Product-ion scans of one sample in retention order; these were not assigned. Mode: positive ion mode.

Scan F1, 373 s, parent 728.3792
{629.3269, 11};{607.3458, 22};{601.3359, 7};{584.3290, 9};{534.2139, 6};
{509.2827, 15};{508.2766, 59};{483.2055, 7};{480.2823, 18};{440.2396, 6};
{431.1830, 6};{428.2096, 7};{423.2202, 6};{410.2105, 7};{409.2076, 86};
{381.2124, 26};{354.1689, 7};{344.1788, 6};{342.1809, 9};{310.1378, 13};
{296.1924, 13};{283.0908, 6};{274.0885, 6};{246.1118, 6};{245.1131, 100};
{244.1283, 11};{230.1151, 9};{229.1546, 65};{227.1028, 10};{212.1024, 8};
{211.1440, 7};{199.1005, 8};{197.1273, 6};{177.1131, 6};{169.1342, 20};
{133.0857, 6}

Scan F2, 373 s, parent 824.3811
{648.3075, 6};{647.3071, 13};{563.2192, 11};{562.2159, 32};{558.2183, 5};
{553.3375, 6};{544.1957, 5};{535.2175, 10};{534.2217, 27};{516.2051, 10};
{492.1780, 16};{491.1752, 52};{487.1843, 9};{474.1634, 5};{473.1633, 27};
{463.1825, 5};{447.1566, 5};{441.2508, 14};{440.2516, 67};{419.1957, 5};
{376.1479, 12};{358.1396, 6};{344.1815, 11};{343.1959, 6};{326.1782, 5};
{314.1463, 4};{288.1186, 10};{284.1248, 7};{275.1008, 8};{274.0918, 5};
{230.1570, 17};{229.1537, 100};{217.0806, 7};{213.0862, 6};{212.1022, 29};
{183.1493, 5}

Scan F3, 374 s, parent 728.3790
{726.3436, 12};{629.3375, 13};{607.3523, 11};{583.3192, 13};{534.2183, 12};
{509.2720, 13};{508.2733, 56};{480.2786, 12};{440.2445, 11};{426.1959, 20};
{410.2159, 15};{409.2087, 69};{407.1960, 11};{381.2110, 18};{376.1422, 11};
{372.1902, 13};{356.2011, 12};{344.1824, 20};{343.1960, 12};{310.1324, 14};
{305.0987, 13};{292.1140, 11};{246.1175, 15};{245.1145, 100};{244.1293, 37};
{230.1571, 12};{230.1124, 20};{229.1539, 100};{227.1025, 12};{215.1362, 16};
{211.1436, 12};{200.1413, 14};{197.1298, 19};{183.1495, 14};{169.1322, 19};
{147.0761, 16}

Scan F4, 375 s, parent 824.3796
{648.3118, 6};{647.3014, 13};{629.2899, 4};{619.3140, 5};{583.3209, 4};
{563.2194, 9};{562.2161, 29};{535.2271, 4};{534.2183, 24};{516.2088, 4};
{492.1811, 13};{491.1765, 56};{474.1685, 8};{473.1651, 15};{441.2562, 8};
{440.2484, 49};{427.1639, 5};{423.2246, 4};{419.1931, 5};{376.1511, 10};
{358.1405, 8};{344.1808, 9};{343.2003, 6};{288.1189, 11};{275.1023, 10};
{274.0942, 7};{247.1057, 5};{245.1167, 5};{244.1272, 4};{230.1612, 13};
{230.1109, 4};{229.1548, 100};{217.0814, 14};{215.1387, 4};{213.0869, 4};
{212.1031, 21}

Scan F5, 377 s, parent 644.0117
{644.0107, 23};{642.2237, 10};{641.2256, 18};{583.3258, 6};{496.1771, 23};
{479.1556, 6};{382.1544, 6};{381.1563, 18};{354.1599, 6};{353.1626, 14};
{347.0961, 4};{337.2227, 6};{263.1081, 5};{262.1026, 34};{245.1137, 7};
{245.0807, 12};{244.1318, 7};{230.1587, 9};{230.1114, 12};{229.1588, 22};
{218.1305, 5};{215.1390, 8};{213.1011, 4};{211.1473, 5};{205.1006, 4};
{203.1021, 4};{196.0785, 11};{195.0766, 100};{189.0842, 5};{184.0734, 4};
{183.1468, 11};{177.1176, 5};{167.0815, 50};{133.0857, 8};{130.0593, 6};
{117.0563, 5}

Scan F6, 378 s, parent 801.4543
{801.4661, 4};{799.4817, 21};{798.3131, 3};{725.4194, 3};{638.3425, 8};
{537.2959, 7};{459.2619, 9};{454.1998, 3};{452.1849, 9};{440.2528, 5};
{432.2114, 4};{430.2124, 4};{420.2122, 6};{413.1901, 7};{412.1848, 15};
{361.1911, 19};{360.1929, 100};{344.1850, 6};{326.2130, 4};{326.1693, 4};
{322.1768, 3};{308.1964, 5};{263.1400, 22};{247.1251, 3};{245.1085, 4};
{244.1278, 6};{229.1525, 18};{215.1370, 6};{204.0864, 3};{197.1261, 7};
{183.1535, 5};{166.0838, 3}

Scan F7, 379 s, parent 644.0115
{644.0108, 9};{642.2232, 8};{641.2264, 12};{382.1646, 11};{381.1602, 16};
{353.1571, 14};{349.1765, 6};{337.2203, 6};{289.1329, 9};{285.1209, 8};
{282.1190, 6};{262.1053, 18};{254.1489, 8};{245.1146, 6};{245.0754, 8};
{244.1262, 10};{231.1187, 10};{230.1139, 11};{229.1554, 9};{226.1169, 11};
{217.1372, 9};{215.1359, 7};{213.0909, 8};{196.0813, 17};{195.0766, 70};
{185.0553, 8};{183.1521, 13};{173.0895, 7};{171.0802, 6};{168.0832, 13};
{167.0812, 100};{136.0844, 7};{133.0860, 18};{133.0627, 9};{116.0703, 7};
{104.0514, 9}

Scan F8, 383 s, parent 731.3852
{682.3867, 9};{635.3384, 13};{585.3337, 6};{584.3219, 12};{583.3169, 17};
{555.3233, 7};{538.2881, 6};{537.2763, 13};{536.2718, 26};{509.2718, 5};
{508.2677, 16};{455.2669, 16};{441.2513, 9};{440.2470, 13};{438.2038, 12};
{437.2040, 39};{428.2188, 6};{409.2057, 18};{391.1543, 5};{344.1793, 7};
{342.1783, 13};{339.1776, 6};{338.1329, 10};{296.1945, 6};{279.1671, 7};
{263.1448, 12};{246.1219, 11};{245.1136, 100};{244.1292, 14};{230.1100, 12};
{229.1543, 51};{227.1011, 7};{212.1013, 10};{197.1296, 7};{177.1117, 7};
{169.1322, 10}

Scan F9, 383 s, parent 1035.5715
{1033.6079, 8};{1032.6091, 9};{926.4919, 4};{849.4556, 6};{848.4539, 10};
{829.4381, 6};{828.4281, 15};{827.4343, 36};{823.4211, 5};{639.3453, 4};
{638.3511, 11};{619.3477, 5};{585.3324, 4};{584.3245, 9};{583.3246, 25};
{537.2993, 4};{455.2634, 5};{409.2401, 6};{373.1701, 4};{342.1788, 4};
{246.1153, 16};{245.1132, 100}

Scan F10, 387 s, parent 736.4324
{407.1967, 18};{406.1935, 100};{307.1246, 10};{244.1292, 4};{183.1485, 3}

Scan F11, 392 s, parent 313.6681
{302.1325, 4};{301.1293, 10};{275.1390, 3};{274.1356, 11};{273.1343, 100};
{207.0537, 4};{206.0565, 29};{202.1072, 5};{183.1480, 4};{178.0610, 6};
{116.0706, 19}

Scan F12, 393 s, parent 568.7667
{497.2859, 6};{496.2739, 15};{468.2784, 7};{429.2314, 7};{398.2107, 6};
{397.2100, 29};{369.2136, 25};{351.2081, 6};{330.1703, 8};{313.1550, 6};
{312.1533, 30};{285.1273, 12};{284.1253, 73};{279.1362, 14};{266.1477, 9};
{257.1381, 6};{252.1133, 7};{244.1351, 8};{231.0972, 13};{230.1135, 15};
{229.1549, 18};{229.1214, 16};{226.1149, 10};{214.1176, 19};{201.1233, 54};
{197.1269, 7};{187.1236, 20};{186.1237, 100};{183.1151, 10};{177.1112, 22};
{169.0976, 26};{155.0822, 17};{141.1026, 17};{133.0848, 25};{117.0930, 7};
{102.0674, 7}

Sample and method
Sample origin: Staphylococcus aureus
Acquired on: maXis
Preparation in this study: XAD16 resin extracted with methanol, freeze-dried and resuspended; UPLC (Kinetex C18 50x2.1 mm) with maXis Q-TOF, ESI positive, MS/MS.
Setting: anaerobic
Treatment: monoculture
Medium: BHI with XAD16
Extract: methanol-water (4:1)
Material: culture XAD16 extract
Method: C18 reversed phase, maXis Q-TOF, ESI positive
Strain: JE2
Title: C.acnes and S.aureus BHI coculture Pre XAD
